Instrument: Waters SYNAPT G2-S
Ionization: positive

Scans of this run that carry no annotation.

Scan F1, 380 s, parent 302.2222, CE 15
over 50%: 105.0699 / 120.0823 / 129.0716 / 130.0759 / 132.0860 / 133.1008 / 140.9847 / 142.0750 / 144.0897 / 145.0909 / 148.0806 / 149.0782 / 149.0977 / 152.0021 / 154.8968 / 156.0987 / 161.0625 / 165.0099 / 169.1024 / 175.1085 / 177.0025 / 189.1294 / 201.1293 / 202.1328 / 218.1122 / 221.9741 / 227.0745 / 227.8816 / 271.1371 / 283.2052
10 to 50%: 133.0630 / 134.9772 / 145.1041 / 161.1342 / 177.0742 / 201.0904

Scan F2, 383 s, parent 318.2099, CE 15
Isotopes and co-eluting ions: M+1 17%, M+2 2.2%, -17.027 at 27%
over 50%: 105.0705 / 107.0851 / 137.0643 / 139.0760 / 143.0850 / 145.0969 / 152.0647 / 155.0306 / 162.1331 / 179.0877 / 193.0978 / 195.0739 / 195.0860 / 195.1898 / 201.0584 / 208.1364 / 216.1258 / 233.1352 / 235.0988 / 238.0615 / 256.8841 / 260.1145 / 275.0052 / 283.2093
10 to 50%: 116.0588 / 131.0531 / 135.1174 / 160.0776 / 182.9698 / 189.8728 / 191.1359 / 191.1438 / 194.0860 / 203.0682 / 206.1077 / 271.2022

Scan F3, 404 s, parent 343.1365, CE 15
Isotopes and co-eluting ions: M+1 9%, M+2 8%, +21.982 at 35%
over 50%: 116.0525 / 117.0695 / 131.0846 / 144.1003 / 217.1491 / 257.1318 / 261.1230 / 269.1763
10 to 50%: 126.9715 / 141.0190 / 144.0845 / 145.0674 / 147.1174 / 148.0768 / 149.9711 / 171.0724 / 173.1364 / 178.0629 / 181.0764 / 182.9281 / 183.1202 / 183.9989 / 194.0833 / 202.1129 / 204.1754 / 212.1005 / 215.0511 / 228.1282 / 229.0533 / 241.1328 / 285.1259 / 286.2226 / 294.1449 / 294.9587 / 307.1650 / 337.7966

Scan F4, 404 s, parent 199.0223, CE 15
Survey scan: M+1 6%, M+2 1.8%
over 50%: 130.0770 / 158.9864 / 159.0813 / 159.1163 / 161.1140 / 161.1277 / 175.0850
10 to 50%: 105.0707 / 127.0562 / 127.9829 / 128.0511 / 128.0656 / 130.0695 / 131.0859 / 143.0820 / 153.0682 / 165.0669 / 170.1069

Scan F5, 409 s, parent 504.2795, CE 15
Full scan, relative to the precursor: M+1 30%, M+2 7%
over 50%: 329.1721
10 to 50%: 330.1723
up to 10%: 106.0048 / 161.0988 / 217.0297 / 251.1627 / 307.1366 / 330.1801 / 399.1351 / 429.2111 / 463.1840 / 504.2802

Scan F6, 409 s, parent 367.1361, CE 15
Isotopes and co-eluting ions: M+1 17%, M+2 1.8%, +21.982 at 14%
over 50%: 125.9524 / 136.9870 / 143.0898 / 150.0905 / 167.0868 / 173.1350 / 180.0987 / 187.1524 / 192.1808 / 198.1395 / 199.1518 / 200.9478 / 204.0886 / 213.1196 / 223.1510 / 234.1854 / 236.1214 / 252.0907 / 267.0907 / 267.2148 / 272.1625 / 325.1125
10 to 50%: 107.0849 / 119.9715 / 155.0439 / 176.0688 / 181.0712 / 192.1455 / 219.1054 / 222.0878 / 230.2887 / 261.1166 / 287.0573 / 287.9111 / 289.3125 / 367.1313

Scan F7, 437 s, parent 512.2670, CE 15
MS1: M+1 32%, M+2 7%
over 50%: 337.2350
10 to 50%: 338.2378
up to 10%: 339.2473

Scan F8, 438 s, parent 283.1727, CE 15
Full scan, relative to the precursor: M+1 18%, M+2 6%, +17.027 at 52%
over 50%: 109.1013 / 121.1024 / 128.0624 / 129.0723 / 131.0850 / 134.0949 / 147.1178 / 151.8951 / 155.0849 / 159.1172 / 196.1241 / 217.0512 / 243.0475 / 281.1281
10 to 50%: 103.9631 / 105.0696 / 107.1337 / 117.0719 / 119.0872 / 124.1131 / 141.0078 / 142.0787 / 163.0081 / 167.0077 / 170.0319 / 178.0791 / 184.0880 / 187.0117 / 191.0346 / 194.8329 / 199.9268 / 214.0011 / 225.0585 / 233.0573 / 235.1204 / 270.0224

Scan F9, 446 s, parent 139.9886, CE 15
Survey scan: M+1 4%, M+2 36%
over 50%: 100.9589

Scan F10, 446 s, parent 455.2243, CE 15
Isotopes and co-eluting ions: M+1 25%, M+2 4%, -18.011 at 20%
over 50%: 133.0651 / 184.8959 / 239.1798 / 242.9552 / 245.0585 / 248.0782 / 279.1929 / 281.2086 / 297.1398 / 304.1640 / 308.3720 / 334.1790 / 335.0988 / 335.1707 / 413.2647 / 414.2776
10 to 50%: 119.0851 / 142.9481 / 155.0827 / 159.1176 / 165.0040 / 181.1617 / 186.9105 / 199.0253 / 203.1811 / 206.1290 / 217.0364 / 218.1188 / 220.9173 / 227.0082 / 237.0757 / 261.1317 / 262.1869 / 265.8283 / 310.1561 / 421.2206

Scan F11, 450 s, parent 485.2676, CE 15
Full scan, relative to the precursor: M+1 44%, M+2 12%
over 50%: 162.1121
10 to 50%: 145.1016 / 195.1155 / 205.1333 / 207.1195 / 230.8630 / 265.8204 / 284.0894 / 284.1962 / 291.1800 / 310.2062 / 313.2158 / 338.1541 / 343.1799 / 346.1745 / 383.1609 / 398.6946 / 404.2123 / 409.4987 / 438.2555 / 469.2135
up to 10%: 133.0840 / 149.0984 / 164.1517 / 258.1578 / 261.1632 / 302.1011 / 330.2012 / 365.1449 / 380.1823 / 405.1862 / 407.1397 / 413.1079 / 421.1476

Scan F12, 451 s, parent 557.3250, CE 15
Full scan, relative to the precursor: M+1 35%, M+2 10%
over 50%: 438.2976 / 557.3298
10 to 50%: 107.0872 / 142.9394 / 144.1019 / 381.1902 / 439.2973 / 523.5960 / 557.3182
up to 10%: 165.1525 / 193.1892 / 281.1245 / 281.1537 / 335.2246 / 344.2742 / 383.2117 / 383.3277 / 391.1809 / 398.0188 / 399.2581 / 416.7185 / 440.2477 / 443.8778 / 452.0189 / 458.2718 / 460.2805 / 461.2776 / 462.2993 / 462.7736 / 481.2490 / 481.4568 / 490.9078 / 505.8779 / 511.4229 / 545.7933 / 552.3060

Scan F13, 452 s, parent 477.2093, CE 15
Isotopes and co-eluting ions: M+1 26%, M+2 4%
over 50%: 301.1397 / 477.2081
10 to 50%: 112.9905 / 123.9832 / 132.0862 / 145.0646 / 195.1198 / 217.0201 / 217.0717 / 217.7449 / 219.1717 / 243.2039 / 253.0976 / 258.0630 / 269.1260 / 277.1263 / 277.1808 / 287.1588 / 292.9875 / 297.1210 / 301.1454 / 302.1158 / 303.2281 / 303.3655 / 304.2339 / 330.8497 / 343.1316 / 347.2328 / 352.9330 / 364.0390 / 376.7180 / 410.0952 / 432.2277 / 437.4915 / 438.2953 / 439.3005

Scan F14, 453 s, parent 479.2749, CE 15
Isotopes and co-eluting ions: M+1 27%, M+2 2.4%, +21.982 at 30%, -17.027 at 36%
over 50%: 438.2952
10 to 50%: 133.1033 / 156.9811 / 159.0426 / 160.0768 / 174.9704 / 177.0362 / 193.0336 / 200.8611 / 207.0736 / 215.1457 / 219.1131 / 220.1219 / 257.1194 / 287.2107 / 303.1447 / 303.1906 / 305.2107 / 317.2743 / 357.1166 / 361.9734 / 374.8810 / 400.1100 / 404.8945 / 418.1675 / 434.3270 / 439.3081 / 442.1852 / 455.7219 / 461.2014 / 463.1699 / 464.2755 / 464.2921 / 476.5373
up to 10%: 133.0981

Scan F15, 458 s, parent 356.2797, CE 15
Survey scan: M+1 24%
over 50%: 137.0603 / 173.1268 / 196.0961 / 295.9731 / 311.1452
10 to 50%: 115.0578 / 122.9753 / 130.0496 / 144.1031 / 145.1042 / 157.0352 / 179.0737 / 180.0092 / 185.0417 / 203.1785 / 217.8653 / 252.8847 / 252.9693 / 262.1686 / 263.1292 / 273.0072 / 273.7276 / 299.2184

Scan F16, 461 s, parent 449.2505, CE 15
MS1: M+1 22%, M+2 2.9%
over 50%: 449.2514
10 to 50%: 431.2325 / 431.2410 / 432.2459
up to 10%: 103.0564 / 111.0429 / 126.0260 / 127.0536 / 130.9793 / 139.8867 / 169.0483 / 169.0995 / 174.9994 / 183.1155 / 185.0428 / 193.9808 / 197.0568 / 197.1338 / 201.0269 / 209.1311 / 230.0102 / 257.1924 / 291.1017 / 302.1556 / 308.1157 / 313.9203 / 315.7560 / 336.1501 / 346.7318 / 347.1355 / 347.8330 / 363.1951 / 373.2369 / 412.2812 / 415.2939 / 433.7111

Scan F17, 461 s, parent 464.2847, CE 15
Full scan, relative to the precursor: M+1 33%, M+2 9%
over 50%: 128.0198 / 143.0869 / 146.1038 / 147.1205 / 150.0952 / 151.1688 / 156.0794 / 160.9914 / 175.1121 / 178.1269 / 192.1085 / 192.1789 / 195.1717 / 208.0637 / 213.1628 / 225.1608 / 225.1665 / 249.0430 / 253.1989 / 254.1980 / 267.1021 / 287.1921 / 289.1584 / 310.1097 / 322.2693 / 341.1710 / 353.9175 / 354.0810 / 406.3319 / 407.7882
10 to 50%: 121.1019 / 129.0708 / 215.1837 / 216.1864 / 409.1662 / 423.1431

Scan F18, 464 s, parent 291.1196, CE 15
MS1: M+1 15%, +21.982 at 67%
over 50%: 133.0322 / 152.1247 / 152.9746 / 161.1320 / 167.8574 / 171.0807 / 188.0518 / 189.9667 / 209.0979 / 211.0287 / 219.1794 / 249.0256 / 249.0463 / 291.1187

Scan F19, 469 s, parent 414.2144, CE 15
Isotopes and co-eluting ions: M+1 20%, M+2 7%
over 50%: 157.0697 / 170.1073 / 201.1664 / 202.0522 / 249.8355 / 261.1225 / 311.8073 / 325.3325 / 340.2104 / 366.1350 / 370.8781 / 382.7305 / 398.2332 / 414.2113
10 to 50%: 182.8954 / 197.1321 / 227.1790 / 241.1919 / 405.1509

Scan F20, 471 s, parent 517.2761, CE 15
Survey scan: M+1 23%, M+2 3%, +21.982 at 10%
over 50%: 341.2392 / 341.2468
10 to 50%: 124.0092 / 169.0788 / 181.1499 / 193.9598 / 227.2310 / 244.2615 / 248.9911 / 268.8795 / 275.1576 / 286.7328 / 295.1801 / 300.6869 / 314.6726 / 324.8327 / 328.7523 / 343.6816 / 346.2078 / 350.3830 / 356.4051 / 359.0148 / 367.9482 / 370.2848 / 384.4625 / 386.3353 / 424.3530 / 436.9838 / 437.2689 / 449.8799 / 450.3241 / 453.8699 / 465.2288 / 471.1502 / 494.6685 / 517.2711

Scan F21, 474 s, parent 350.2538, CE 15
over 50%: 115.0558 / 115.0939 / 117.0689 / 143.0876 / 171.1213 / 180.1107 / 192.9400 / 195.0782 / 198.0891 / 213.1655 / 350.2487
10 to 50%: 130.0509 / 142.0951 / 173.8879 / 174.0926 / 239.7939 / 269.8919 / 293.1359

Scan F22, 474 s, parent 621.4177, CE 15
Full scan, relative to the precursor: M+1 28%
over 50%: 180.8945 / 284.8190 / 290.8666 / 300.0854 / 312.7903 / 450.2547 / 507.2549 / 575.2685 / 578.0818
10 to 50%: 170.9442 / 202.1206 / 218.0484 / 274.2301 / 360.8641 / 396.1002 / 397.9846 / 418.6814 / 419.1840 / 422.7292 / 520.1809 / 541.2065 / 561.7073 / 568.2217 / 577.8006 / 588.1564 / 621.4229

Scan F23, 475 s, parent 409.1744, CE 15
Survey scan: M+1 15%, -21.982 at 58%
over 50%: 409.1748
10 to 50%: 146.0546 / 324.0011 / 325.7481
up to 10%: 107.0384 / 111.8446 / 115.0536 / 129.8949 / 152.0782 / 172.1095 / 178.9114 / 184.8881 / 205.2605 / 213.9467 / 226.9347 / 227.1037 / 233.7583 / 236.8679 / 237.8570 / 239.7364 / 243.9987 / 264.7995 / 276.7193 / 285.9722 / 288.0893 / 304.3750 / 314.1225 / 318.8958 / 333.2527 / 345.1139 / 346.2110 / 370.8332 / 376.2761 / 377.1791 / 396.2763 / 405.8483

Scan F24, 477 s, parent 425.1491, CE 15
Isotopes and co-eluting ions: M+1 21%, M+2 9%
over 50%: 144.0068 / 270.1170 / 322.2456 / 390.7874 / 399.3451
10 to 50%: 201.1115 / 248.8304 / 249.9680 / 275.0208

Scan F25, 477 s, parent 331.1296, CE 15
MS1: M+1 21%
over 50%: 102.0548 / 104.0705 / 108.0873 / 127.8975 / 133.0347 / 157.1009 / 293.1703
10 to 50%: 129.0692 / 177.2260 / 184.8677 / 217.9371 / 239.1116 / 241.9042 / 243.1101 / 293.0904

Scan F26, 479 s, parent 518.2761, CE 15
over 50%: 518.2733 / 518.2809
10 to 50%: 132.1449 / 137.0167 / 158.8645 / 162.9982 / 169.1367 / 176.0978 / 189.0198 / 202.2579 / 205.1702 / 240.8621 / 259.9050 / 284.8791 / 298.3049 / 315.1186 / 323.3569 / 324.9554 / 326.0288 / 331.9532 / 349.3871 / 370.3148 / 384.7580 / 389.3459 / 409.9223 / 416.0679 / 438.9644 / 472.8324 / 475.4926 / 477.2369 / 480.2322 / 481.3306 / 485.4376 / 507.4416 / 508.7327 / 510.4877

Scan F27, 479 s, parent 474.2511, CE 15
over 50%: 474.2520
10 to 50%: 121.1009 / 218.0147 / 255.1630 / 280.7484 / 309.1862 / 318.2251 / 375.2090 / 387.1823 / 390.7097 / 402.2372 / 460.0903 / 464.3486
up to 10%: 114.8969 / 118.9719 / 136.0763 / 142.9613 / 168.1461 / 183.1194 / 186.8938 / 209.0979 / 235.8854 / 238.8730 / 243.1169 / 246.2185 / 261.1828 / 299.1950 / 303.1347 / 306.7872 / 315.1758 / 356.1095 / 414.4677 / 419.2235 / 431.3759 / 433.9970 / 451.9017

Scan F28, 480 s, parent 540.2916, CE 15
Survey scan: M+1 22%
over 50%: 113.0834 / 152.9978 / 227.0738 / 276.9223 / 291.0641 / 335.3025 / 352.7576 / 363.2532 / 390.9458 / 393.3063 / 407.0601 / 429.7771 / 468.7474 / 475.7596 / 486.2454 / 489.7671 / 503.1126
10 to 50%: 144.0097 / 180.9086 / 186.9101 / 188.0254 / 283.1161 / 284.1230 / 285.8842 / 310.1271 / 315.8279 / 374.0076 / 393.0791

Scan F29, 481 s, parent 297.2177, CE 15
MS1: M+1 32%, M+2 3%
over 50%: 107.0852 / 112.9881 / 157.0925 / 216.8399 / 286.0850
10 to 50%: 101.9775 / 131.0831 / 132.0869 / 138.0060 / 156.8900 / 178.2004 / 195.0890 / 200.1554 / 216.8848 / 225.1574 / 231.1402 / 234.9665 / 248.9868 / 252.2679 / 253.1049 / 256.1172 / 285.0698

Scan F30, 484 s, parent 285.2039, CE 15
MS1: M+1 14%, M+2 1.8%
over 50%: 285.2060
10 to 50%: 126.0938 / 126.9846 / 129.9562 / 141.0679 / 152.0627 / 154.1201 / 162.0888 / 162.1666 / 170.0811 / 174.8633 / 217.8907 / 239.0938 / 240.3022 / 244.1764 / 254.3063
up to 10%: 103.0575 / 165.0611 / 184.8876 / 188.0969 / 189.1099 / 200.9986 / 227.2014

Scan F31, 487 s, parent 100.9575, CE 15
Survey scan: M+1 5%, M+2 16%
over 50%: 100.4790 / 101.0527

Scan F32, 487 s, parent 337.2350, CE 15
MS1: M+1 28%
over 50%: 141.9102 / 337.2387
10 to 50%: 127.0068 / 138.8623 / 171.9451 / 229.1385 / 232.9664 / 281.0474 / 281.1249 / 298.1654 / 303.6753 / 320.2402
up to 10%: 136.9068 / 155.8710 / 178.2280 / 211.1077 / 218.9787 / 252.8448 / 324.2556

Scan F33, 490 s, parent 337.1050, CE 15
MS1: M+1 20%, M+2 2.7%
over 50%: 169.1463 / 290.2833
10 to 50%: 132.0472 / 320.8727
up to 10%: 105.0702 / 111.9492 / 122.9703 / 125.1589 / 171.0207 / 178.0783 / 189.0359 / 194.0162 / 216.0425 / 224.9210 / 227.2714 / 228.1462 / 235.0590 / 244.2786 / 245.1900 / 254.3127 / 284.0922 / 285.1217 / 287.9861 / 294.0294 / 294.6854 / 295.7512 / 302.1918 / 313.0101 / 316.1506 / 318.9449 / 321.9908 / 323.9926 / 325.7469 / 330.3162 / 333.8554 / 337.1078

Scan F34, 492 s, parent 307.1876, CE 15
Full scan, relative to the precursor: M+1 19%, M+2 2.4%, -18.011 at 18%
over 50%: 167.0888
10 to 50%: 141.0502 / 176.0452 / 181.0881 / 198.1047 / 199.1385 / 206.1369 / 209.8719 / 228.8918

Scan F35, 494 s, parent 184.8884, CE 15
over 50%: 103.1531 / 152.3535 / 160.0860

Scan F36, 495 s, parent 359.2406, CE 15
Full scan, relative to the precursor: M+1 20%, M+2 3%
over 50%: 359.2413
up to 10%: 110.9017 / 112.8728 / 130.0791 / 136.9951 / 147.0630 / 149.1800 / 164.0340 / 169.1482 / 172.1528 / 176.9835 / 199.1797 / 201.9870 / 205.8685 / 206.9057 / 211.0698 / 216.2495 / 242.2675 / 246.1405 / 262.9343 / 263.1184 / 265.1525 / 270.0912 / 276.2945 / 285.0897 / 289.6901 / 301.7310 / 321.0903 / 324.9091 / 328.3549 / 334.7324 / 339.1354 / 346.0078 / 348.8468 / 349.1173 / 354.2764

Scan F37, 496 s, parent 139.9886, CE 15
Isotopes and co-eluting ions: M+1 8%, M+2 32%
over 50%: 100.9584

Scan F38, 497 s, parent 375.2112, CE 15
over 50%: 149.0231 / 152.0697 / 218.0779 / 229.0304 / 254.1248 / 270.1237 / 295.9325 / 369.7408

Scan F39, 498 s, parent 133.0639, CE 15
over 50%: 104.1226 / 114.0570 / 121.8655 / 126.9632 / 129.9742 / 133.0676

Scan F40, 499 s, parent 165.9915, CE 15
over 50%: 106.0657 / 115.0523
